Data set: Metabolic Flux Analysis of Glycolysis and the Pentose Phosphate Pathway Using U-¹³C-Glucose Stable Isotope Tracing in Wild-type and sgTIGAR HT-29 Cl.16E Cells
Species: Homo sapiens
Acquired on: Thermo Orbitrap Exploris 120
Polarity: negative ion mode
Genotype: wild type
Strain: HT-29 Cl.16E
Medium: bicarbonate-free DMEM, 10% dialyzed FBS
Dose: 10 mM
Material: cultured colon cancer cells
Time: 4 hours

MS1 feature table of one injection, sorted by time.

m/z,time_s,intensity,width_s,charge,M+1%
838.8351,230,1.7e5,2,-,-
553.8987,230,1.7e5,4,-,-
728.8790,231,1.4e6,8,1,18
924.8328,231,4.6e5,7,-,-
847.8297,231,2.8e5,4,1,61
1041.7853,231,2.4e5,2,-,-
652.8706,231,1.8e5,3,-,-
494.9565,231,2.8e5,7,-,-
335.9296,231,2.6e5,2,-,-
410.9097,231,2.3e5,7,-,-
632.8603,231,1.9e5,4,-,-
964.7676,232,2.5e5,11,-,-
392.8800,232,2.1e5,14,-,-
866.7910,232,3.2e5,6,-,-
572.8601,234,2.7e5,9,-,-
158.9958,234,2.2e5,1,-,-
868.7894,234,2.2e5,7,-,-
516.9511,234,3.8e5,4,1,16
672.8351,234,2.0e5,7,-,-
201.0255,234,1.3e6,14,-,-
114.0561,234,5.1e5,18,-,-
770.8123,234,2.5e5,7,-,-
712.9050,234,2.5e5,5,-,-
768.8141,234,4.8e5,7,-,-
113.0245,234,3.8e5,3,-,-
614.9280,234,3.7e5,4,-,-
118.0412,234,2.7e5,4,-,-
320.9971,235,8.0e5,5,1,11
85.0295,235,2.8e5,4,-,-
158.9891,235,9.3e5,2,-,-
159.9654,235,5.5e5,5,-,-
399.1508,235,5.1e5,2,1,18
161.0455,235,3.8e5,4,-,-
167.0657,235,2.7e5,5,-,-
418.9740,235,6.4e5,5,-,-
670.8372,235,4.7e5,8,1,21
112.0517,235,4.4e5,21,-,-
223.0200,235,4.4e5,7,1,8
102.0561,235,1.9e5,3,-,-
89.0244,236,1.3e6,7,-,-
118.0510,236,1.3e6,4,1,5
112.9856,236,2.6e5,19,-,-
119.0170,236,4.4e5,4,-,-
201.1245,236,1.9e5,3,-,-
221.0307,236,1.1e6,3,1,7
235.9737,236,2.5e5,7,-,-
242.0435,237,7.3e5,2,1,6
130.0874,237,5.7e5,2,-,-
83.0251,237,2.3e5,10,-,-
752.8401,237,2.4e5,7,-,-
159.9654,237,5.2e5,2,-,-
654.8632,237,2.5e5,7,1,20
298.1296,237,1.9e5,9,-,-
173.0568,238,3.6e5,3,1,9
159.9654,239,4.9e5,2,-,-
118.0510,239,5.6e5,2,-,-
132.9464,240,2.8e5,1,-,-
130.0874,240,5.1e5,1,-,-
159.9654,240,4.9e5,2,-,-
85.0043,240,5.0e5,11,-,-
154.9474,240,3.1e5,9,-,-
172.9579,240,2.1e5,9,-,-
118.0510,241,6.7e5,1,-,-
146.9660,241,4.8e5,2,-,-
143.9915,241,3.0e5,12,-,-
162.9399,241,2.5e5,9,-,-
203.0285,241,1.8e5,6,-,-
128.0354,242,1.2e6,11,-,-
139.0433,242,1.2e6,1,-,-
89.0244,242,1.1e6,2,-,-
118.0510,242,8.4e5,3,-,-
168.9893,242,2.8e5,4,-,-
149.0456,243,5.6e5,9,1,7
212.0540,243,1.2e6,3,1,8
283.0912,243,8.8e5,2,1,12
231.0025,243,7.1e5,4,1,6
299.0651,243,5.7e5,2,1,11
228.0280,243,5.3e5,4,1,10
154.0623,243,2.6e5,3,-,-
215.0286,243,1.9e6,4,1,6
116.9286,243,3.9e5,4,-,-
188.0096,243,3.0e5,3,1,6
271.0912,243,1.9e5,3,-,-
77.0155,244,3.3e5,2,-,-
156.9909,244,1.1e6,1,-,-
75.0088,244,6.2e5,3,-,-
146.9660,244,5.1e5,3,-,-
305.0231,244,2.2e5,12,-,-
130.0874,245,4.8e5,2,-,-
116.9725,245,3.1e5,11,-,-
167.0211,245,1.4e6,1,1,6
146.9660,245,6.1e5,2,-,-
194.9059,245,1.8e5,7,-,-
79.9573,246,2.5e5,1,-,-
126.0032,246,7.1e5,1,-,-
220.0075,246,4.9e5,3,1,5
224.0209,246,2.9e5,3,-,-
221.9844,246,2.3e5,2,-,-
277.0477,246,2.3e5,2,-,-
154.0623,246,2.2e5,7,-,-
89.0244,246,1.0e6,1,-,-
224.9589,246,5.2e5,2,-,-
206.0104,246,5.0e5,2,-,-
282.0265,246,5.9e5,2,-,-
286.0400,246,3.1e5,2,-,-
181.9660,246,2.4e5,2,-,-
75.0088,247,1.5e6,2,-,-
77.0155,247,8.2e5,2,-,-
743.9419,247,3.0e5,4,-,-
272.9998,247,8.7e5,4,-,-
596.9450,247,5.4e5,4,-,-
612.9188,247,2.4e5,3,-,-
602.9999,247,2.1e5,2,-,-
130.0510,247,1.1e6,3,-,-
112.0517,247,5.9e5,11,-,-
126.0116,247,5.3e5,1,-,-
90.0468,247,3.6e5,1,-,-
574.9632,247,3.4e5,3,-,-
221.9658,247,2.3e5,3,-,-
449.9484,247,2.3e5,3,-,-
582.9669,247,1.9e5,1,-,-
558.9893,247,5.5e5,3,-,-
433.9745,247,5.4e5,3,-,-
138.0400,247,3.1e5,5,-,-
205.9220,247,2.4e5,2,-,-
771.0626,247,2.4e5,2,-,-
217.9524,247,2.3e5,4,-,-
75.0088,248,1.8e6,3,1,6
92.0345,248,6.4e5,10,-,-
537.0073,248,5.7e5,3,-,-
809.0186,248,3.5e5,2,-,-
193.0822,248,2.1e5,3,-,-
755.1354,248,1.9e5,2,-,-
846.9742,248,1.9e5,2,-,-
105.0194,248,1.8e5,4,-,-
646.0480,248,1.8e5,2,-,-
684.0036,248,1.8e5,3,-,-
134.8947,248,1.7e6,2,-,-
89.0244,248,1.3e6,2,1,6
77.0155,248,1.0e6,3,-,-
125.0068,248,9.4e5,3,-,-
499.0514,248,7.1e5,2,-,-
136.8917,248,5.1e5,2,-,-
396.0186,248,4.7e5,3,-,-
411.9926,248,4.3e5,3,-,-
374.0367,248,4.0e5,2,-,-
253.1446,248,2.8e5,4,-,-
624.0663,248,2.7e5,2,-,-
749.0806,248,2.6e5,2,-,-
279.0536,248,2.4e5,3,-,-
106.9809,248,2.3e5,3,-,-
283.0664,248,2.1e5,2,-,-
527.0880,248,1.9e5,2,-,-
662.0224,248,1.8e5,2,-,-
380.0916,248,1.8e5,2,-,-
501.0470,248,1.8e5,1,-,-
135.8948,248,1.7e5,3,-,-
521.0333,248,6.2e5,2,-,-
505.1062,248,3.7e5,2,-,-
630.1208,248,3.5e5,2,-,-
121.0328,248,3.3e5,3,-,-
191.0198,248,2.5e5,2,-,-
787.0366,248,2.5e5,2,-,-
880.1498,248,2.2e5,2,-,-
130.0622,249,1.6e6,2,1,7
116.9286,249,5.6e5,7,-,-
117.0194,249,5.3e5,3,-,-
418.0006,249,4.7e5,4,1,14
125.0045,249,4.3e5,3,-,-
121.0296,249,3.3e5,4,-,-
168.9894,249,3.2e5,6,-,-
115.0038,249,2.1e5,3,-,-
229.9875,249,2.1e5,2,-,-
560.9856,249,1.9e5,2,-,-
133.0143,249,6.2e5,3,-,-
209.1547,249,4.7e5,5,-,-
543.0152,249,2.9e5,3,-,-
165.0193,249,2.8e5,4,-,-
564.9972,249,2.6e5,4,-,-
112.0517,249,8.9e5,4,-,-
447.1499,249,8.6e5,2,-,-
580.9711,249,6.0e5,4,-,-
272.0074,249,4.0e5,4,-,-
230.0782,249,3.2e5,2,-,-
424.0555,249,2.8e5,2,-,-
183.0663,249,2.3e5,2,-,-
244.1019,249,1.8e5,3,-,-
293.0328,249,8.3e5,4,-,-
442.1332,249,6.7e5,2,-,-
130.0874,249,6.3e5,5,1,9
440.0293,249,3.2e5,3,-,-
587.0259,249,2.4e5,4,-,-
593.0810,249,2.4e5,2,-,-
481.9772,249,1.8e5,13,-,-
756.0513,249,1.7e5,1,-,-
130.0622,250,1.5e6,2,-,-
283.1136,250,1.3e6,2,-,-
364.0919,250,5.5e5,2,-,-
299.0876,250,3.8e5,2,-,-
181.9660,250,2.3e5,2,-,-
112.9225,250,2.2e5,7,-,-
446.0843,250,2.2e5,2,-,-
609.0547,250,1.9e5,1,-,-
235.0370,250,1.8e5,2,-,-
89.0244,250,1.2e6,1,-,-
215.0398,250,5.0e5,1,-,-
442.1679,250,5.0e5,1,-,-
224.9589,250,2.8e5,2,-,-
299.0650,250,2.3e5,2,-,-
453.2046,250,1.8e5,1,-,-
188.0208,250,1.8e5,1,-,-
347.0750,250,7.9e5,1,-,-
374.0940,250,7.8e5,2,-,-
281.0216,250,4.6e5,1,-,-
385.1309,250,3.2e5,2,-,-
287.0764,250,2.9e5,1,-,-
358.1119,250,2.7e5,1,-,-
165.0405,250,2.7e5,2,-,-
380.1141,250,2.6e5,1,-,-
158.9391,250,2.3e5,4,-,-
349.0721,250,2.2e5,1,-,-
353.0951,250,1.9e5,1,-,-
302.0729,250,1.9e5,1,-,-
72.0091,250,1.9e6,1,-,-
239.0772,250,1.6e6,1,-,-
436.1767,250,1.6e6,1,-,-
201.0255,250,1.1e6,5,-,-
149.0456,250,1.1e6,1,-,-
311.0984,250,7.5e5,1,-,-
161.0456,250,7.3e5,1,-,-
146.9660,250,5.9e5,1,-,-
179.0561,250,3.9e5,17,-,-
167.0657,250,3.6e5,1,-,-
220.0075,250,3.1e5,1,-,-
113.0244,250,2.9e5,1,-,-
119.0350,250,2.1e5,1,-,-
131.0350,250,2.0e5,1,-,-
215.0650,251,1.5e6,1,-,-
276.0701,251,1.3e6,1,-,-
89.0244,251,1.3e6,2,-,-
223.0192,251,1.3e6,1,-,-
159.0023,251,9.9e5,1,-,-
280.0836,251,7.4e5,1,-,-
229.0806,251,5.1e5,1,-,-
271.0913,251,4.8e5,1,-,-
158.0435,251,3.7e5,1,-,-
230.0646,251,3.7e5,1,-,-
119.0481,251,2.3e5,1,-,-
341.0941,251,1.4e6,1,-,-
176.0096,251,9.1e5,2,-,-
646.1404,251,8.3e5,1,-,-
482.1343,251,6.8e5,1,-,-
544.0406,251,6.2e5,1,-,-
260.0883,251,6.1e5,1,-,-
396.0966,251,5.3e5,1,-,-
134.0473,251,3.3e5,6,-,-
119.0171,251,3.1e5,1,-,-
178.0067,251,2.6e5,1,-,-
170.0435,251,2.4e5,1,-,-
429.0538,251,2.1e5,1,-,-
517.1114,251,2.0e5,1,-,-
511.0568,251,1.8e5,1,-,-
751.1095,251,1.7e6,1,-,-
173.0535,251,1.6e6,2,-,-
833.1128,251,1.3e6,1,-,-
665.0720,251,1.2e6,2,-,-
626.0433,251,1.2e6,1,-,-
583.0689,251,1.1e6,2,-,-
337.0598,251,9.6e5,2,-,-
501.0658,251,9.1e5,1,-,-
419.0628,251,9.0e5,2,-,-
747.0751,251,8.5e5,1,-,-
212.0653,251,7.0e5,2,-,-
708.0464,251,6.0e5,1,-,-
255.0567,251,4.5e5,1,-,-
376.0714,251,4.0e5,1,-,-
452.0200,251,3.7e5,1,-,-
458.0748,251,2.3e5,1,-,-
813.0153,252,1.3e6,16,-,-
427.0186,252,7.4e5,1,-,-
143.9914,252,6.0e5,1,-,-
76.8974,252,5.1e5,2,-,-
701.0227,252,1.5e6,5,-,-
447.0350,252,5.2e5,2,-,-
127.0013,252,1.5e6,3,-,-
772.9968,252,1.4e6,2,-,-
879.5457,252,1.2e6,5,-,-
607.0500,252,8.0e5,1,-,-
96.7569,252,7.4e5,1,-,-
551.0591,253,1.8e6,3,-,-
537.0167,253,1.6e6,6,-,-
118.9695,253,1.4e6,3,-,-
198.9755,253,1.4e6,2,-,-
305.0393,253,7.9e5,4,-,-
636.0429,253,1.8e6,7,-,-
932.5277,253,1.4e6,2,-,-
633.0643,253,9.7e5,2,-,-
619.0196,253,1.6e6,5,-,-
106.7838,253,1.4e6,6,-,-
607.0395,253,1.0e6,6,-,-
854.9996,253,1.0e6,3,-,-
293.0046,253,7.5e5,2,-,-
117.2580,253,5.9e5,7,-,-
178.7605,253,4.2e5,2,-,-
469.0490,253,1.7e6,3,-,-
291.0074,253,1.6e6,4,-,-
455.0135,253,1.3e6,6,-,-
364.9787,253,1.2e6,5,-,-
882.0523,253,7.9e5,5,-,-
591.0243,254,8.9e5,3,-,-
76.2561,254,7.8e5,7,-,-
283.0285,254,7.0e5,7,-,-
891.0251,254,1.4e6,8,-,-
203.0741,254,1.4e6,6,-,-
895.0183,254,1.2e6,4,-,-
282.9757,254,8.6e5,8,-,-
692.9910,254,8.0e5,8,-,-
610.9881,254,7.8e5,7,-,-
650.0130,254,5.7e5,2,-,-
97.7837,254,5.2e5,8,-,-
850.0233,255,1.2e6,8,-,-
96.7570,255,7.8e5,5,-,-
446.9818,255,6.3e5,3,-,-
973.5292,255,1.2e6,11,-,-
528.9848,255,9.8e5,5,-,-
124.0016,255,8.2e5,11,-,-
373.0104,255,1.3e6,7,-,-
961.0794,255,7.6e5,4,-,-
822.0059,256,1.3e6,12,-,-
88.6722,256,1.0e6,7,-,-
178.7609,256,5.4e5,4,-,-
920.5476,256,1.6e6,4,-,-
427.0186,256,1.3e6,4,-,-
1003.5540,256,6.9e5,3,-,-
137.7590,256,6.7e5,7,-,-
1015.0326,256,1.3e6,3,-,-
390.0336,256,1.1e6,7,-,-
472.0372,256,9.5e5,5,-,-
961.0149,256,8.9e5,3,-,-
607.0541,256,8.8e5,4,-,-
1043.5519,256,9.3e5,7,-,-
158.2599,256,5.0e5,4,-,-
715.0794,257,1.3e6,3,-,-
714.9975,257,9.7e5,3,-,-
862.0040,257,6.2e5,1,-,-
387.0477,257,7.0e5,4,-,-
509.0216,257,1.5e6,16,-,-
1026.0089,258,1.2e6,1,-,-
985.5101,258,9.3e5,3,2,126
168.9893,258,3.8e5,4,-,-
846.0397,259,1.1e6,2,-,-
932.5282,259,9.4e5,5,-,-
96.7570,259,5.3e5,1,-,-
387.0041,259,6.0e5,1,-,-
117.2581,259,4.6e5,4,-,-
158.2599,259,3.8e5,3,-,-
469.0115,259,1.2e6,3,-,-
365.0315,259,6.0e5,4,-,-
76.2561,259,5.3e5,4,-,-
987.0135,259,5.3e5,2,-,-
137.7590,259,4.3e5,3,-,-
895.0183,260,1.1e6,11,-,-
854.9995,260,5.3e5,5,-,-
657.9997,260,1.2e6,5,-,-
492.9903,260,1.8e6,10,-,-
904.0088,260,1.7e6,12,-,-
305.0396,260,4.8e5,1,-,-
469.0507,260,1.0e6,2,-,-
99.0063,260,6.4e5,11,-,-
305.0071,260,6.1e5,7,-,-
1031.0224,261,4.4e5,2,-,-
693.0756,261,4.1e5,2,-,-
446.9815,261,3.7e5,4,-,-
79.5607,261,8.0e5,2,-,-
283.0285,261,7.3e5,9,-,-
241.0928,261,3.7e5,3,-,-
143.0235,261,2.8e5,3,-,-
403.0000,261,8.2e5,13,-,-
263.0125,261,6.5e5,10,-,-
209.0043,261,4.8e5,5,-,-
905.0110,261,4.3e5,5,-,-
384.9714,261,2.3e5,2,-,-
977.0210,262,7.3e5,8,-,-
974.0293,262,7.3e5,4,-,-
944.5085,262,6.4e5,7,-,-
903.5074,262,5.5e5,6,-,-
96.7570,262,4.0e5,2,-,-
697.9978,262,3.1e5,4,-,-
225.9945,262,7.6e5,10,-,-
1026.5113,262,6.7e5,5,-,-
120.0316,262,3.2e5,2,-,-
308.0308,262,3.4e5,4,-,-
987.0139,262,2.9e5,3,-,-
410.9872,263,1.8e6,8,-,-
341.1089,263,1.4e6,2,-,-
862.0039,263,1.1e6,5,-,-
914.9860,263,6.3e5,5,-,-
510.0250,263,2.5e5,4,-,-
944.0070,263,1.1e6,4,-,-
1037.9904,263,4.4e5,4,-,-
